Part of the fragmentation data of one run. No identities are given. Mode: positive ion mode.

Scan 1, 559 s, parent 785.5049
# m/z;Rel. Int.
83.0632;4
108.1004;3
115.1144;3
173.1572;7
231.1941;3
418.2627;3
429.2767;5
756.5266;100
756.6887;3
757.0281;94
757.1699;3
757.5296;42
758.0331;5
758.5394;3

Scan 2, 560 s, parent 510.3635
# m/z;Rel. Int.
173.1522;72
205.0865;53
208.8884;56
233.1556;50
331.2021;70
371.2441;100
372.2334;52
387.2902;100
445.3081;72
446.7443;61
447.2844;55
485.3409;59
496.3140;66
505.3255;53

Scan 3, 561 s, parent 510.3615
# m/z;Rel. Int.
116.1157;49
139.0706;46
173.1528;100
195.9647;58
209.0898;51
234.0755;48
283.1766;46
363.2210;49
371.2443;72
379.2501;59
427.3014;68
429.2791;61
445.2990;48
449.3027;49

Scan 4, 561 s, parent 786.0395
# m/z;Rel. Int.
115.1117;6
173.1535;8
185.1327;3
231.1942;5
369.2613;3
371.2372;3
429.2839;4
445.3138;3
485.3456;2
756.5261;40
757.0289;19
757.5303;7
758.0333;4
786.0508;100

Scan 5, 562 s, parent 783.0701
# m/z;Rel. Int.
115.1115;39
117.0905;18
173.1533;100
185.1351;16
214.1557;16
231.1941;44
233.1741;18
289.2374;17
369.2604;19
371.2408;16
387.2719;18
429.2809;23
756.5248;46
757.0315;18

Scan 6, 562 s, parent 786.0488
# m/z;Rel. Int.
115.1121;3
117.0909;1
173.1535;6
174.1559;1
214.1548;2
231.1943;3
371.2390;2
387.2714;1
429.2791;1
445.3174;1
756.5263;6
757.0295;6
757.5289;2
786.0496;100

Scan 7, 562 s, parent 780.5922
# m/z;Rel. Int.
115.1115;38
117.0915;31
173.1534;100
174.1559;9
175.1312;18
185.1323;12
214.1538;14
231.1959;51
232.1986;9
233.1740;21
289.2373;11
371.2419;13
427.3022;10
429.2795;19

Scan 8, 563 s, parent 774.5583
# m/z;Rel. Int.
115.1127;38
117.0911;49
173.1528;100
174.1554;17
231.1933;38
233.1740;32
311.2129;12
369.2570;17
371.2389;16
429.2824;22
487.3207;26
503.3579;14
543.3849;17
717.5109;14

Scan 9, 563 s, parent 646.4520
# m/z;Rel. Int.
115.0754;66
117.0932;65
157.1218;54
313.2013;100
409.2650;64
438.2885;55
447.2929;58
448.2969;86
496.3304;76
525.3436;78
563.3808;91
564.3759;60
621.4183;54
622.4203;66

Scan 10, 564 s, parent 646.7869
# m/z;Rel. Int.
117.0914;58
175.1328;76
186.1222;51
197.1127;49
313.1979;52
380.2532;59
389.2470;100
438.2845;65
447.2895;66
467.3010;47
525.3583;53
563.3759;91
583.3859;47
621.4218;78

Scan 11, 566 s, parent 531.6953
# m/z;Rel. Int.
117.0915;6
173.1511;4
231.1977;4
311.2214;4
331.2097;4
368.9428;4
371.2350;5
389.2507;4
429.2757;5
486.3311;4
503.3584;5
531.6949;100

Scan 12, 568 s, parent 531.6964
# m/z;Rel. Int.
105.0047;4
155.0693;4
231.1953;4
313.1993;6
369.2578;7
371.2365;4
427.3040;5
429.2862;5
503.3531;4
504.3682;5
505.3320;7
531.6953;100

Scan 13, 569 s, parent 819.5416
# m/z;Rel. Int.
785.4696;3
785.5485;100
786.0508;92
786.5501;45
787.0513;17
787.5502;6

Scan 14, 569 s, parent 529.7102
# m/z;Rel. Int.
117.0911;31
173.1535;100
369.2571;44
371.2390;38
427.3023;38
429.2845;69
445.3102;37
448.3071;34
485.3542;38
505.3414;44
524.3850;27

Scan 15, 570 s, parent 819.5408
# m/z;Rel. Int.
785.5490;100
786.0503;92
786.5506;44
787.0541;17
787.5512;5
815.5644;2
816.0709;2

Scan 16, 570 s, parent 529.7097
# m/z;Rel. Int.
104.0092;42
173.1524;92
369.2629;56
371.2406;72
389.2530;53
429.2805;100
430.2831;42
485.3407;64
486.3562;52
495.8400;54
503.3296;67
505.3394;70
506.3403;64

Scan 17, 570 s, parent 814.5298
# m/z;Rel. Int.
115.1120;6
117.0909;6
173.1545;10
231.1919;4
311.2176;4
371.2361;8
427.3030;4
445.3048;5
785.4193;6
785.5503;100
786.0496;92
786.5477;47
787.0497;14
812.5695;4

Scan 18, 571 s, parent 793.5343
# m/z;Rel. Int.
87.0458;5
173.1539;17
189.0789;6
231.2024;5
232.1905;5
233.1747;7
371.1086;5
390.9358;5
460.2768;5
749.8651;5
755.5472;5
789.9139;8
790.7510;5
793.5346;100

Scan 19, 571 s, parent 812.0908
# m/z;Rel. Int.
115.1109;15
117.0909;18
173.1535;76
174.1570;11
231.1961;27
349.2595;9
371.2364;18
427.3033;10
429.2849;10
445.3208;11
785.5489;83
786.0518;100
786.5567;46
809.6669;14

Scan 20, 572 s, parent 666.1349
# m/z;Rel. Int.
255.1555;49
331.1986;32
351.2264;39
371.2499;39
389.2497;44
438.2812;43
447.2940;100
448.2924;32
487.3143;44
496.3424;29
503.3292;46
505.3299;43
564.3853;31
621.4197;70

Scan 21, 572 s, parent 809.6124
# m/z;Rel. Int.
115.1129;26
117.0904;22
173.1535;100
174.1556;13
175.1338;26
231.1950;47
233.1714;21
289.2379;13
371.2404;14
427.3057;14
429.2805;20
485.3410;12
487.3295;11
659.4701;10

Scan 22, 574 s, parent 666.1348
# m/z;Rel. Int.
117.0914;82
291.2128;43
313.1982;47
331.2117;49
389.2498;63
390.2556;57
447.2943;96
467.3031;51
496.8337;40
505.3339;79
563.3785;100
583.3997;63
621.4142;91
622.4210;41

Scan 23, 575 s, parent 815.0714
# m/z;Rel. Int.
115.1121;3
117.0908;2
173.1535;8
174.1569;1
185.1345;2
214.1550;2
231.1944;3
369.2611;1
371.2409;2
429.2832;2
487.3263;1
543.3879;1
785.5502;1
815.0715;100

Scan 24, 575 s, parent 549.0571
# m/z;Rel. Int.
117.0891;16
173.1560;17
193.0133;66
255.1544;14
305.1386;100
306.1414;17
369.2621;16
486.3474;14
487.3228;21
505.3366;20
507.3423;14
525.8724;19

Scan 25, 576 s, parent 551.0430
# m/z;Rel. Int.
117.0922;5
173.1536;11
193.0139;7
194.0162;6
233.1747;5
298.3488;6
313.1951;4
487.3235;4
505.3366;6
551.0433;100

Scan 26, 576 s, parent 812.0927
# m/z;Rel. Int.
115.1121;46
117.0912;26
173.1538;100
174.1566;10
175.1327;11
185.1339;21
214.1548;28
231.1957;39
233.1743;16
243.1758;11
289.2371;13
369.2607;12
371.2399;14
429.2833;15

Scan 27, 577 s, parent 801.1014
# m/z;Rel. Int.
115.1114;28
117.0917;27
173.1532;100
175.1327;14
231.1951;33
233.1743;16
291.2173;9
369.2611;9
371.2409;11
387.2698;9
427.3033;9
429.2814;19
487.3267;9
543.3848;9

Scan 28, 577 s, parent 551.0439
# m/z;Rel. Int.
115.1117;6
173.1533;10
311.2188;5
369.2556;4
371.2398;4
387.2721;3
389.2496;3
429.2759;3
437.7945;3
445.3177;3
447.2971;5
551.0438;100

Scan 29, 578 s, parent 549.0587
# m/z;Rel. Int.
117.0902;67
173.1538;100
311.2195;60
369.2581;75
371.2402;40
389.2502;39
429.2850;55
447.3016;43
485.3402;38
487.3184;38
503.3389;36
505.3353;52

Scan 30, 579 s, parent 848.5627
# m/z;Rel. Int.
814.5695;100
814.7394;3
814.9774;5
815.0703;98
815.4150;2
815.5739;59
816.0734;23
816.2493;3
816.5740;10
817.0473;2

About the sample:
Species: Homo sapiens
Instrument: maXis
Treatment: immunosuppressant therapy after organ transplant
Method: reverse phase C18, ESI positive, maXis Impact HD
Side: Right
Clinical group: transplant recipients, chronic illness
Time: clinic visit
Extract: methanol 100%
Material: axilla skin swab
Project: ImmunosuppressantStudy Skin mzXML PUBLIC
